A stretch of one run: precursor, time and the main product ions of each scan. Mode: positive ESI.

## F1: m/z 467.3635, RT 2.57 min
143.968 / 72; 156.063 / 82; 165.835 / 75; 173.088 / 82; 201.007 / 77; 247.133 / 95; 311.093 / 82; 337.395 / 73; 355.761 / 75; 419.015 / 100; 425.086 / 78; 431.237 / 92; 447.239 / 82; 463.159 / 83

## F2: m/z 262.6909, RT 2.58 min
117.068 / 37; 128.022 / 32; 133.066 / 30; 140.988 / 29; 149.004 / 34; 155.084 / 34; 159.079 / 36; 183.077 / 32; 209.151 / 52; 227.077 / 36; 242.077 / 59; 251.085 / 100; 252.088 / 33; 261.125 / 100

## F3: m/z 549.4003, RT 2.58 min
123.046 / 74; 152.968 / 73; 170.995 / 68; 189.051 / 68; 198.232 / 74; 216.127 / 70; 223.095 / 65; 265.101 / 100; 291.093 / 100; 307.150 / 62; 383.091 / 70; 465.067 / 67; 465.680 / 79; 478.230 / 73

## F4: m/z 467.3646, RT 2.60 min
139.071 / 70; 151.042 / 70; 187.097 / 91; 201.115 / 75; 209.076 / 75; 211.049 / 89; 214.110 / 79; 274.040 / 100; 299.144 / 77; 304.093 / 70; 309.134 / 75; 324.054 / 70; 441.103 / 89; 450.253 / 88

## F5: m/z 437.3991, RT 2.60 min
137.069 / 78; 143.105 / 82; 195.079 / 86; 237.212 / 73; 260.103 / 100; 305.072 / 98; 310.059 / 82; 310.799 / 86; 373.074 / 71; 389.164 / 96; 397.110 / 84; 409.127 / 78; 421.340 / 86; 432.495 / 73

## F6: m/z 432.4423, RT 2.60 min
151.056 / 25; 181.042 / 23; 207.063 / 21; 226.116 / 23; 239.082 / 23; 263.093 / 23; 295.103 / 21; 295.189 / 21; 327.188 / 21; 376.140 / 25; 415.253 / 100; 416.251 / 24; 416.283 / 35; 430.218 / 22

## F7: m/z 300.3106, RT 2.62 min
102.091 / 79; 117.070 / 42; 139.045 / 43; 145.048 / 47; 170.993 / 44; 182.061 / 47; 184.172 / 51; 191.004 / 43; 191.076 / 43; 221.019 / 45; 245.110 / 100; 257.239 / 43; 262.983 / 50; 281.178 / 44

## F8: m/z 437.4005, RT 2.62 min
156.060 / 68; 165.076 / 71; 245.111 / 62; 251.122 / 77; 252.085 / 82; 252.158 / 71; 253.107 / 70; 257.983 / 65; 272.257 / 73; 285.196 / 86; 305.097 / 64; 327.023 / 100; 357.133 / 64; 384.866 / 67

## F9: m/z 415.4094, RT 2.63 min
133.090 / 79; 134.106 / 54; 177.053 / 55; 177.114 / 83; 214.798 / 69; 221.129 / 100; 250.077 / 85; 284.062 / 65; 291.080 / 63; 313.210 / 67; 329.045 / 59; 378.274 / 60; 379.199 / 62; 413.176 / 55

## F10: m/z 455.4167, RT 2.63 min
123.044 / 57; 149.058 / 67; 155.005 / 57; 178.186 / 67; 201.041 / 60; 210.102 / 65; 223.103 / 59; 249.036 / 68; 267.149 / 64; 295.162 / 62; 309.123 / 56; 387.180 / 58; 438.187 / 68; 453.199 / 100

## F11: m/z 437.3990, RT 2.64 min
169.085 / 65; 183.058 / 71; 208.071 / 68; 218.962 / 74; 221.078 / 65; 223.032 / 62; 276.162 / 97; 278.057 / 69; 281.084 / 65; 281.165 / 72; 282.140 / 68; 309.100 / 100; 359.253 / 71; 400.134 / 68

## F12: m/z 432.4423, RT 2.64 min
104.879 / 26; 133.082 / 39; 163.080 / 30; 169.951 / 23; 211.000 / 24; 221.134 / 46; 246.043 / 25; 251.122 / 31; 269.134 / 25; 281.135 / 23; 365.210 / 25; 375.207 / 29; 415.252 / 100; 416.254 / 67

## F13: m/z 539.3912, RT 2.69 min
181.051 / 87; 182.085 / 100; 287.071 / 73; 295.121 / 95; 300.095 / 73; 307.124 / 73; 323.144 / 89; 325.088 / 73; 346.107 / 94; 409.180 / 77; 423.464 / 73; 480.487 / 77; 497.081 / 74; 537.238 / 73

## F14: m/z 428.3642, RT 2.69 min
107.095 / 100; 108.136 / 73; 126.108 / 87; 209.123 / 81; 228.054 / 73; 265.112 / 76; 326.114 / 84; 340.092 / 71; 400.098 / 76; 400.178 / 92; 400.663 / 84; 400.715 / 78; 415.250 / 83; 426.260 / 79

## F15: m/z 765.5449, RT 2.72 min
226.047 / 81; 233.084 / 72; 247.068 / 81; 295.066 / 71; 296.024 / 78; 331.148 / 69; 388.953 / 97; 397.265 / 93; 419.090 / 86; 498.778 / 100; 662.714 / 91; 680.843 / 95; 684.201 / 76; 762.783 / 74

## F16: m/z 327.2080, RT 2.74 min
119.046 / 54; 123.048 / 54; 127.109 / 58; 175.035 / 98; 193.064 / 63; 205.048 / 49; 218.106 / 53; 225.052 / 57; 247.077 / 60; 261.093 / 60; 279.037 / 53; 279.073 / 61; 309.160 / 60; 325.167 / 100

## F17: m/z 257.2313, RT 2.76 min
105.070 / 95; 117.070 / 57; 123.041 / 55; 187.168 / 66; 197.077 / 100; 202.183 / 71; 209.074 / 63; 211.096 / 85; 213.075 / 85; 217.152 / 92; 221.120 / 69; 223.042 / 72; 225.151 / 66; 255.122 / 75

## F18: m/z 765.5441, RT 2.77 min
123.041 / 81; 137.063 / 80; 202.056 / 80; 204.092 / 98; 249.114 / 98; 289.074 / 100; 327.045 / 98; 349.060 / 80; 546.025 / 81; 549.215 / 80; 576.147 / 81; 630.324 / 88; 686.211 / 90; 724.250 / 85

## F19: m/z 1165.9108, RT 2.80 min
135.050 / 12; 162.973 / 12; 166.000 / 10; 189.095 / 10; 195.102 / 11; 249.110 / 100; 251.130 / 9; 267.120 / 77; 268.125 / 14; 421.185 / 16; 461.183 / 10; 478.043 / 10; 624.223 / 11; 891.289 / 10

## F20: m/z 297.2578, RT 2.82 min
143.103 / 58; 153.071 / 55; 169.049 / 65; 173.088 / 64; 183.096 / 53; 202.083 / 57; 220.091 / 70; 225.086 / 85; 237.089 / 100; 241.100 / 63; 252.101 / 60; 258.085 / 59; 267.091 / 56; 279.137 / 54

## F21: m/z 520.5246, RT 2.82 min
131.086 / 18; 141.006 / 19; 174.061 / 21; 189.092 / 18; 219.101 / 100; 222.115 / 19; 237.007 / 20; 288.898 / 21; 347.092 / 23; 431.174 / 26; 450.709 / 19; 503.308 / 80; 504.305 / 37; 513.225 / 21

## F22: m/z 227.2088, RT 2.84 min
111.079 / 85; 123.081 / 75; 127.078 / 95; 127.111 / 100; 152.110 / 93; 165.129 / 88; 181.125 / 92; 184.123 / 81; 189.076 / 90; 197.007 / 76; 207.102 / 86; 207.135 / 83; 209.150 / 80; 211.162 / 88

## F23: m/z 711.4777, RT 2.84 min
97.027 / 87; 170.073 / 83; 181.053 / 89; 188.008 / 83; 285.106 / 83; 287.118 / 90; 351.182 / 89; 387.114 / 90; 412.140 / 94; 501.104 / 85; 561.171 / 100; 583.607 / 94; 609.152 / 89; 675.287 / 87

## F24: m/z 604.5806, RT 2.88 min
110.062 / 20; 167.072 / 19; 267.137 / 18; 305.155 / 25; 308.191 / 22; 389.125 / 17; 394.209 / 17; 481.266 / 23; 519.212 / 23; 531.605 / 17; 547.407 / 17; 586.495 / 18; 587.328 / 100; 588.333 / 46

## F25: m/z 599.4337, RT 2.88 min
173.133 / 41; 175.042 / 38; 182.050 / 47; 193.994 / 36; 233.078 / 41; 237.774 / 52; 255.115 / 36; 387.098 / 42; 406.199 / 40; 462.509 / 39; 468.123 / 38; 521.300 / 40; 587.322 / 100; 597.185 / 41

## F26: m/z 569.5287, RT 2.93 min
125.058 / 54; 159.077 / 62; 181.052 / 48; 221.114 / 48; 249.112 / 100; 251.123 / 58; 267.123 / 57; 282.170 / 50; 307.147 / 73; 366.227 / 58; 414.041 / 52; 429.142 / 49; 520.092 / 53; 567.310 / 63

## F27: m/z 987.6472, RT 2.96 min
152.059 / 18; 163.054 / 17; 175.039 / 19; 181.047 / 17; 184.037 / 17; 283.053 / 20; 457.099 / 20; 503.147 / 20; 505.130 / 100; 506.142 / 23; 507.192 / 18; 518.165 / 19; 713.245 / 21; 872.187 / 18

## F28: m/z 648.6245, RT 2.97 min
110.069 / 20; 117.909 / 22; 142.067 / 17; 146.983 / 21; 165.073 / 17; 167.068 / 18; 348.670 / 18; 367.198 / 32; 369.218 / 18; 434.156 / 23; 591.384 / 18; 610.956 / 21; 631.354 / 100; 632.360 / 67

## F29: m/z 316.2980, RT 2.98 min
81.012 / 34; 151.039 / 42; 181.050 / 43; 219.121 / 34; 221.144 / 38; 225.109 / 38; 249.105 / 37; 251.075 / 36; 256.117 / 37; 282.006 / 34; 283.147 / 34; 284.055 / 36; 297.141 / 100; 307.170 / 35

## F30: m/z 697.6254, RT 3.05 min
217.108 / 78; 311.192 / 71; 335.177 / 74; 356.220 / 71; 357.204 / 77; 373.121 / 70; 375.207 / 71; 377.713 / 75; 402.155 / 71; 514.611 / 71; 600.267 / 71; 651.904 / 70; 668.623 / 71; 694.415 / 100

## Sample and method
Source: Homo sapiens
Acquired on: maXis
Clinical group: healthy
Material: skin swab
Extract: ethanol-water (1:1)
Method: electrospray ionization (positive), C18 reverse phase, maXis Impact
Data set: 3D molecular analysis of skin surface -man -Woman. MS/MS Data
